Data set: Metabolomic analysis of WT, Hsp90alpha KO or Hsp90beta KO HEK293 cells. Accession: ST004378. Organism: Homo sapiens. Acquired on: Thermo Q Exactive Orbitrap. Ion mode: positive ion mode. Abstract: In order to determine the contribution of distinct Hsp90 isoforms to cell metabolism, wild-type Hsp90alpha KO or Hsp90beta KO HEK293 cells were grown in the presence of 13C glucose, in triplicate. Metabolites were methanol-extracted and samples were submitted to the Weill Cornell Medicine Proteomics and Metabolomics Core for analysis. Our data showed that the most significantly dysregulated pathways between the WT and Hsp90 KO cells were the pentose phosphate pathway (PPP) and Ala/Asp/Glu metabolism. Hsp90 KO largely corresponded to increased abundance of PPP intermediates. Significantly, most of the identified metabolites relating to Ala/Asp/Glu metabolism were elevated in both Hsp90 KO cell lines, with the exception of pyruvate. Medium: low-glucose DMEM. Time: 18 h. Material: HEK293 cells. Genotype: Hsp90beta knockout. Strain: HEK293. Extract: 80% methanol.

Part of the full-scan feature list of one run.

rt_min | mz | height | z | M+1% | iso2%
19.29 | 237.979 | 4.8e4 | - | - | -
19.29 | 184.003 | 4.8e4 | - | - | -
19.29 | 142.976 | 4.7e4 | - | - | -
19.29 | 307.062 | 4.6e4 | - | - | -
19.29 | 247.004 | 4.6e4 | - | - | -
19.29 | 168.025 | 4.5e4 | - | - | -
19.29 | 147.113 | 4.3e4 | - | - | -
19.29 | 323.040 | 4.1e4 | - | - | -
19.29 | 300.983 | 4.0e4 | 1 | 15 | 13
19.29 | 322.077 | 3.9e4 | 1 | 18 | -
19.29 | 202.180 | 3.8e4 | - | - | -
19.29 | 186.995 | 3.7e4 | - | - | -
19.29 | 199.039 | 3.7e4 | - | - | -
19.29 | 171.113 | 3.6e4 | - | - | -
19.29 | 132.077 | 3.6e4 | - | - | -
19.29 | 212.043 | 3.5e4 | - | - | -
19.29 | 240.011 | 3.4e4 | - | - | -
19.29 | 202.056 | 3.4e4 | - | - | -
19.29 | 177.007 | 3.2e4 | - | - | -
19.29 | 125.025 | 3.2e4 | - | - | -
19.29 | 209.052 | 2.9e4 | - | - | -
19.29 | 260.011 | 2.9e4 | - | - | -
19.29 | 114.066 | 2.9e4 | - | - | -
19.29 | 282.013 | 2.9e4 | - | - | -
19.29 | 223.075 | 2.8e4 | - | - | -
19.29 | 275.934 | 2.8e4 | - | - | -
19.29 | 279.005 | 2.7e4 | - | - | -
19.29 | 234.077 | 2.6e4 | - | - | -
19.29 | 194.085 | 2.5e4 | - | - | -
19.29 | 225.029 | 2.5e4 | - | - | -
19.29 | 195.968 | 2.3e4 | - | - | -
19.29 | 199.001 | 2.3e4 | - | - | -
19.29 | 198.989 | 2.3e4 | - | - | -
19.29 | 218.034 | 2.3e4 | - | - | -
19.34 | 130.050 | 1.2e5 | - | - | -
19.34 | 98.071 | 9.8e4 | - | - | -
19.34 | 102.055 | 5.7e4 | - | - | -
19.34 | 156.077 | 4.7e4 | - | - | -
19.34 | 130.159 | 3.0e4 | - | - | -
19.41 | 125.090 | 3.4e4 | - | - | -
19.45 | 82.053 | 3.6e4 | - | - | -
19.52 | 181.028 | 1.9e5 | 1 | 7 | -
19.52 | 130.050 | 1.9e5 | 1 | 6 | -
19.52 | 136.062 | 1.3e5 | - | - | -
19.52 | 148.060 | 1.3e5 | 1 | 7 | -
19.52 | 81.045 | 1.0e5 | - | - | -
19.52 | 83.060 | 9.8e4 | - | - | -
19.52 | 158.012 | 7.9e4 | - | - | -
19.52 | 147.076 | 7.7e4 | - | - | -
19.52 | 212.095 | 7.6e4 | - | - | -
19.52 | 176.962 | 7.6e4 | - | - | -
19.52 | 124.024 | 7.4e4 | - | - | -
19.52 | 158.154 | 7.2e4 | - | - | -
19.52 | 142.035 | 6.8e4 | 1 | 14 | 21
19.52 | 130.159 | 5.7e4 | - | - | -
19.52 | 200.023 | 5.3e4 | - | - | -
19.52 | 212.043 | 4.2e4 | - | - | -
19.52 | 322.077 | 3.8e4 | - | - | -
19.52 | 223.075 | 3.8e4 | - | - | -
19.52 | 137.082 | 3.7e4 | 1 | 5 | -
19.52 | 147.113 | 3.5e4 | - | - | -
19.52 | 135.079 | 3.3e4 | - | - | -
19.52 | 133.061 | 3.3e4 | - | - | -
19.52 | 130.086 | 2.8e4 | - | - | -
19.52 | 177.958 | 2.5e4 | - | - | -
19.52 | 158.996 | 2.4e4 | - | - | -
19.52 | 98.975 | 2.4e4 | - | - | -
19.52 | 118.086 | 2.4e4 | - | - | -
19.55 | 74.096 | 4.7e4 | - | - | -
19.55 | 87.092 | 2.7e4 | - | - | -
19.55 | 195.977 | 2.5e4 | - | - | -
19.59 | 102.055 | 1.4e5 | - | - | -
19.59 | 123.079 | 1.2e5 | 1 | 8 | 11
19.59 | 83.060 | 9.2e4 | - | - | -
19.59 | 81.045 | 7.9e4 | - | - | -
19.59 | 85.076 | 7.0e4 | - | - | -
19.59 | 99.079 | 3.6e4 | - | - | -
19.68 | 142.948 | 5.6e4 | - | - | -
19.68 | 308.091 | 3.8e4 | - | - | -
19.68 | 144.982 | 2.7e4 | - | - | -
19.75 | 227.061 | 2.6e4 | - | - | -
19.79 | 176.961 | 3.9e4 | - | - | -
19.82 | 126.102 | 2.9e5 | - | - | -
19.82 | 89.071 | 2.2e5 | - | - | -
19.82 | 97.076 | 2.0e5 | - | - | -
19.82 | 130.097 | 1.8e5 | - | - | -
19.82 | 124.080 | 1.3e5 | - | - | -
19.82 | 96.068 | 9.4e4 | - | - | -
19.82 | 103.050 | 7.8e4 | - | - | -
19.82 | 109.076 | 4.8e4 | - | - | -
19.84 | 112.087 | 2.9e5 | - | - | -
19.84 | 88.075 | 2.7e5 | - | - | -
19.84 | 95.060 | 2.6e5 | - | - | -
19.84 | 86.060 | 2.2e5 | - | - | -
19.84 | 115.050 | 1.8e5 | - | - | -
19.84 | 134.071 | 1.7e5 | - | - | -
19.84 | 104.070 | 1.6e5 | - | - | -
19.84 | 75.055 | 1.6e5 | - | - | -
19.84 | 112.050 | 1.6e5 | - | - | -
19.84 | 102.091 | 1.6e5 | - | - | -
19.84 | 87.055 | 1.6e5 | - | - | -
19.84 | 120.056 | 1.4e5 | - | - | -
19.84 | 97.039 | 1.3e5 | - | - | -
19.84 | 122.071 | 1.3e5 | - | - | -
19.84 | 118.050 | 1.2e5 | - | - | -
19.84 | 116.082 | 1.2e5 | - | - | -
19.84 | 74.096 | 1.1e5 | - | - | -
19.84 | 115.086 | 1.1e5 | - | - | -
19.84 | 118.086 | 1.0e5 | - | - | -
19.84 | 124.078 | 9.7e4 | - | - | -
19.84 | 80.049 | 9.4e4 | - | - | -
19.84 | 88.039 | 7.7e4 | - | - | -
19.84 | 121.063 | 5.7e4 | - | - | -
19.84 | 104.034 | 5.6e4 | - | - | -
19.84 | 152.118 | 4.8e4 | - | - | -
19.84 | 125.107 | 4.7e4 | - | - | -
19.84 | 96.044 | 4.5e4 | - | - | -
19.84 | 109.063 | 3.3e4 | - | - | -
19.86 | 164.118 | 1.6e5 | - | - | -
19.86 | 148.087 | 7.8e4 | - | - | -
19.86 | 74.131 | 5.3e4 | - | - | -
19.88 | 391.284 | 2.1e5 | 1 | 33 | -
19.88 | 170.096 | 2.0e5 | - | - | -
19.88 | 403.232 | 1.8e5 | 1 | 29 | -
19.88 | 238.129 | 1.4e5 | - | - | -
19.88 | 124.077 | 1.1e5 | - | - | -
19.88 | 124.094 | 9.1e4 | - | - | -
19.88 | 127.074 | 7.5e4 | - | - | -
19.88 | 327.008 | 7.0e4 | - | - | -
19.88 | 124.096 | 6.7e4 | - | - | -
19.88 | 155.081 | 6.0e4 | - | - | -
19.88 | 142.050 | 5.9e4 | - | - | -
19.88 | 329.004 | 5.8e4 | - | - | -
19.88 | 126.079 | 5.4e4 | - | - | -
19.88 | 170.081 | 4.8e4 | - | - | -
19.88 | 142.086 | 4.6e4 | - | - | -
19.88 | 179.141 | 4.6e4 | - | - | -
19.88 | 125.095 | 4.2e4 | - | - | -
19.88 | 180.090 | 4.1e4 | - | - | -
19.88 | 155.070 | 3.6e4 | - | - | -
19.88 | 127.039 | 3.5e4 | - | - | -
19.88 | 235.169 | 3.5e4 | - | - | -
19.88 | 165.066 | 3.3e4 | - | - | -
19.88 | 151.050 | 2.8e4 | - | - | -
19.88 | 183.088 | 2.6e4 | - | - | -
19.93 | 138.066 | 2.2e5 | - | - | -
19.93 | 132.102 | 2.1e5 | - | - | -
19.93 | 197.103 | 1.9e5 | - | - | -
19.93 | 140.058 | 1.9e5 | - | - | -
19.93 | 124.093 | 1.8e5 | - | - | -
19.93 | 141.066 | 1.7e5 | - | - | -
19.93 | 130.086 | 1.6e5 | - | - | -
19.93 | 152.082 | 1.6e5 | - | - | -
19.93 | 128.045 | 1.5e5 | - | - | -
19.93 | 171.149 | 1.5e5 | - | - | -
19.93 | 199.169 | 1.5e5 | - | - | -
19.93 | 136.076 | 1.4e5 | - | - | -
19.93 | 141.091 | 1.3e5 | - | - | -
19.93 | 152.045 | 1.1e5 | - | - | -
19.93 | 126.055 | 1.1e5 | - | - | -
19.93 | 150.079 | 1.0e5 | - | - | -
19.93 | 127.050 | 9.6e4 | - | - | -
19.93 | 219.135 | 9.5e4 | - | - | -
19.93 | 221.103 | 9.2e4 | - | - | -
19.93 | 139.050 | 9.0e4 | - | - | -
19.93 | 259.190 | 9.0e4 | - | - | -
19.93 | 129.091 | 8.8e4 | - | - | -
19.93 | 220.119 | 8.7e4 | - | - | -
19.93 | 190.108 | 7.9e4 | - | - | -
19.93 | 171.076 | 7.7e4 | - | - | -
19.93 | 141.085 | 7.4e4 | - | - | -
19.93 | 159.076 | 7.4e4 | - | - | -
19.93 | 124.039 | 7.1e4 | - | - | -
19.93 | 154.061 | 6.8e4 | - | - | -
19.93 | 136.050 | 6.7e4 | - | - | -
19.93 | 128.107 | 6.0e4 | - | - | -
19.93 | 214.089 | 5.9e4 | - | - | -
19.93 | 169.085 | 5.7e4 | - | - | -
19.93 | 172.097 | 5.5e4 | - | - | -
19.93 | 158.117 | 5.5e4 | - | - | -
19.93 | 243.135 | 5.4e4 | - | - | -
19.93 | 211.132 | 5.1e4 | - | - | -
19.93 | 144.040 | 5.1e4 | - | - | -
19.93 | 157.122 | 5.0e4 | - | - | -
19.93 | 304.248 | 5.0e4 | - | - | -
19.93 | 262.129 | 4.9e4 | - | - | -
19.93 | 177.103 | 4.8e4 | - | - | -
19.93 | 140.070 | 4.8e4 | - | - | -
19.93 | 139.112 | 4.6e4 | - | - | -
19.93 | 138.090 | 4.5e4 | - | - | -
19.93 | 124.071 | 4.5e4 | - | - | -
19.93 | 194.116 | 4.4e4 | - | - | -
19.93 | 174.112 | 4.4e4 | - | - | -
19.93 | 156.065 | 4.3e4 | - | - | -
19.93 | 137.071 | 4.3e4 | - | - | -
19.93 | 155.045 | 4.3e4 | - | - | -
19.93 | 201.066 | 4.3e4 | - | - | -
19.93 | 151.061 | 4.2e4 | - | - | -
19.93 | 142.123 | 4.2e4 | - | - | -
19.93 | 139.061 | 4.1e4 | - | - | -
19.93 | 162.090 | 4.1e4 | - | - | -
19.93 | 114.384 | 4.1e4 | - | - | -
19.93 | 140.034 | 4.0e4 | - | - | -
19.93 | 183.076 | 4.0e4 | - | - | -
19.93 | 136.021 | 4.0e4 | - | - | -
19.93 | 155.106 | 4.0e4 | - | - | -
19.93 | 172.060 | 3.8e4 | - | - | -
19.93 | 182.092 | 3.8e4 | - | - | -
19.93 | 137.059 | 3.7e4 | - | - | -
19.93 | 169.072 | 3.7e4 | - | - | -
19.93 | 154.086 | 3.6e4 | - | - | -
19.93 | 160.060 | 3.5e4 | - | - | -
19.93 | 140.077 | 3.4e4 | - | - | -
19.93 | 127.061 | 3.3e4 | - | - | -
19.93 | 156.102 | 3.2e4 | - | - | -
19.93 | 209.103 | 3.1e4 | - | - | -
19.93 | 197.153 | 3.0e4 | - | - | -
19.93 | 186.076 | 3.0e4 | - | - | -
19.93 | 197.117 | 3.0e4 | - | - | -
19.93 | 199.071 | 2.9e4 | - | - | -
19.93 | 140.107 | 2.9e4 | - | - | -
19.93 | 185.154 | 2.9e4 | - | - | -
19.93 | 125.034 | 2.8e4 | - | - | -
19.93 | 168.090 | 2.8e4 | - | - | -
19.93 | 157.080 | 2.8e4 | - | - | -
19.93 | 143.045 | 2.8e4 | - | - | -
19.93 | 123.096 | 2.7e4 | - | - | -
19.93 | 236.113 | 2.7e4 | - | - | -
19.93 | 128.034 | 2.7e4 | - | - | -
19.93 | 137.046 | 2.6e4 | - | - | -
19.93 | 148.050 | 2.6e4 | - | - | -
19.95 | 239.114 | 1.5e5 | - | - | -
19.95 | 157.061 | 1.3e5 | - | - | -
19.95 | 220.083 | 9.9e4 | - | - | -
19.95 | 181.108 | 5.0e4 | - | - | -
19.95 | 169.061 | 3.8e4 | - | - | -
19.97 | 87.055 | 3.0e5 | - | - | -
19.97 | 130.097 | 2.9e5 | - | - | -
19.97 | 75.055 | 2.9e5 | - | - | -
19.97 | 136.087 | 2.9e5 | - | - | -
19.97 | 104.070 | 2.8e5 | - | - | -
19.97 | 145.097 | 2.8e5 | - | - | -
19.97 | 116.070 | 2.7e5 | - | - | -
19.97 | 151.098 | 2.7e5 | - | - | -
19.97 | 97.076 | 2.5e5 | - | - | -
19.97 | 74.096 | 2.5e5 | - | - | -
19.97 | 130.159 | 2.5e5 | - | - | -
19.97 | 102.091 | 2.4e5 | - | - | -
19.97 | 76.039 | 2.4e5 | - | - | -
19.97 | 180.159 | 2.3e5 | - | - | -
19.97 | 181.028 | 2.1e5 | - | - | -
19.97 | 128.082 | 2.1e5 | - | - | -
19.97 | 118.050 | 2.0e5 | - | - | -
19.97 | 140.002 | 2.0e5 | - | - | -
19.97 | 141.066 | 2.0e5 | - | - | -
19.97 | 118.086 | 1.9e5 | - | - | -
19.97 | 129.102 | 1.9e5 | - | - | -
19.97 | 115.086 | 1.9e5 | - | - | -
19.97 | 142.097 | 1.9e5 | - | - | -
19.97 | 123.055 | 1.9e5 | - | - | -
19.97 | 143.081 | 1.8e5 | - | - | -
19.97 | 80.049 | 1.7e5 | - | - | -
19.97 | 90.055 | 1.7e5 | - | - | -
19.97 | 156.113 | 1.7e5 | - | - | -
19.97 | 114.055 | 1.6e5 | - | - | -
19.97 | 138.102 | 1.6e5 | - | - | -
19.97 | 129.066 | 1.6e5 | - | - | -
19.97 | 132.065 | 1.5e5 | - | - | -
19.97 | 120.066 | 1.5e5 | - | - | -
19.97 | 86.096 | 1.4e5 | - | - | -
19.97 | 153.113 | 1.4e5 | - | - | -
19.97 | 72.081 | 1.4e5 | - | - | -
19.97 | 154.097 | 1.4e5 | - | - | -
19.97 | 139.098 | 1.3e5 | - | - | -
19.97 | 133.061 | 1.3e5 | - | - | -
19.97 | 165.051 | 1.3e5 | - | - | -
19.97 | 143.107 | 1.3e5 | - | - | -
19.97 | 137.095 | 1.3e5 | - | - | -
19.97 | 108.055 | 1.2e5 | - | - | -
19.97 | 144.065 | 1.1e5 | - | - | -
19.97 | 131.081 | 1.0e5 | - | - | -
19.97 | 165.113 | 1.0e5 | - | - | -
19.97 | 131.118 | 9.9e4 | - | - | -
19.97 | 142.061 | 9.8e4 | - | - | -
19.97 | 127.111 | 9.6e4 | - | - | -
19.97 | 175.098 | 9.6e4 | - | - | -
19.97 | 90.091 | 9.6e4 | - | - | -
19.97 | 165.077 | 9.5e4 | - | - | -
19.97 | 71.060 | 9.3e4 | - | - | -
19.97 | 116.107 | 9.1e4 | - | - | -
19.97 | 166.097 | 9.1e4 | - | - | -
19.97 | 170.092 | 8.6e4 | - | - | -
19.97 | 140.118 | 8.4e4 | - | - | -
19.97 | 167.129 | 7.8e4 | - | - | -
19.97 | 169.108 | 7.6e4 | - | - | -
19.97 | 88.039 | 7.3e4 | - | - | -
19.97 | 150.102 | 7.2e4 | - | - | -
19.97 | 129.054 | 7.1e4 | - | - | -
19.97 | 161.092 | 7.1e4 | - | - | -
19.97 | 158.081 | 7.0e4 | - | - | -
19.97 | 157.097 | 6.7e4 | - | - | -
19.97 | 144.077 | 6.6e4 | - | - | -
19.97 | 168.076 | 6.5e4 | - | - | -
19.97 | 132.077 | 6.4e4 | - | - | -
19.97 | 161.117 | 6.3e4 | - | - | -
19.97 | 144.102 | 6.3e4 | - | - | -
19.97 | 158.092 | 6.2e4 | - | - | -
19.97 | 171.113 | 6.1e4 | - | - | -
19.97 | 155.129 | 6.1e4 | - | - | -
19.97 | 159.113 | 5.7e4 | - | - | -
19.97 | 93.045 | 5.6e4 | - | - | -
19.97 | 185.092 | 5.5e4 | - | - | -
19.97 | 160.097 | 5.5e4 | - | - | -
19.97 | 138.055 | 5.5e4 | - | - | -
19.97 | 146.081 | 5.5e4 | - | - | -
19.97 | 109.076 | 5.4e4 | - | - | -
19.97 | 173.092 | 5.2e4 | - | - | -
19.97 | 145.061 | 5.2e4 | - | - | -
19.97 | 109.063 | 4.9e4 | - | - | -
19.97 | 141.102 | 4.8e4 | - | - | -
19.97 | 108.068 | 4.8e4 | - | - | -
19.97 | 147.079 | 4.7e4 | - | - | -
19.97 | 153.066 | 4.6e4 | - | - | -
19.97 | 157.086 | 4.6e4 | - | - | -
19.97 | 134.045 | 4.5e4 | - | - | -
19.97 | 172.108 | 4.5e4 | - | - | -
19.97 | 196.004 | 4.5e4 | - | - | -
19.97 | 170.129 | 4.4e4 | - | - | -
19.97 | 139.087 | 4.3e4 | - | - | -
19.97 | 156.149 | 4.3e4 | - | - | -
19.97 | 154.050 | 4.3e4 | - | - | -
19.97 | 186.087 | 4.3e4 | - | - | -
19.97 | 162.076 | 4.2e4 | - | - | -
19.97 | 172.071 | 4.2e4 | - | - | -
19.97 | 188.092 | 4.1e4 | - | - | -
19.97 | 184.108 | 4.0e4 | - | - | -
19.97 | 71.085 | 4.0e4 | - | - | -
19.97 | 143.070 | 3.8e4 | - | - | -
19.97 | 73.040 | 3.7e4 | - | - | -
19.97 | 177.087 | 3.6e4 | - | - | -
19.97 | 144.138 | 3.6e4 | - | - | -
19.97 | 176.093 | 3.6e4 | - | - | -
19.97 | 164.093 | 3.5e4 | - | - | -
19.97 | 171.101 | 3.2e4 | - | - | -
19.97 | 140.045 | 3.2e4 | - | - | -
19.97 | 177.113 | 2.9e4 | - | - | -
19.97 | 173.128 | 2.8e4 | - | - | -
19.97 | 200.092 | 2.7e4 | - | - | -
19.97 | 279.159 | 2.6e4 | - | - | -
19.97 | 153.102 | 2.4e4 | - | - | -
19.99 | 104.889 | 4.0e4 | - | - | -
19.99 | 238.027 | 2.9e4 | - | - | -
20.01 | 234.956 | 2.9e4 | - | - | -
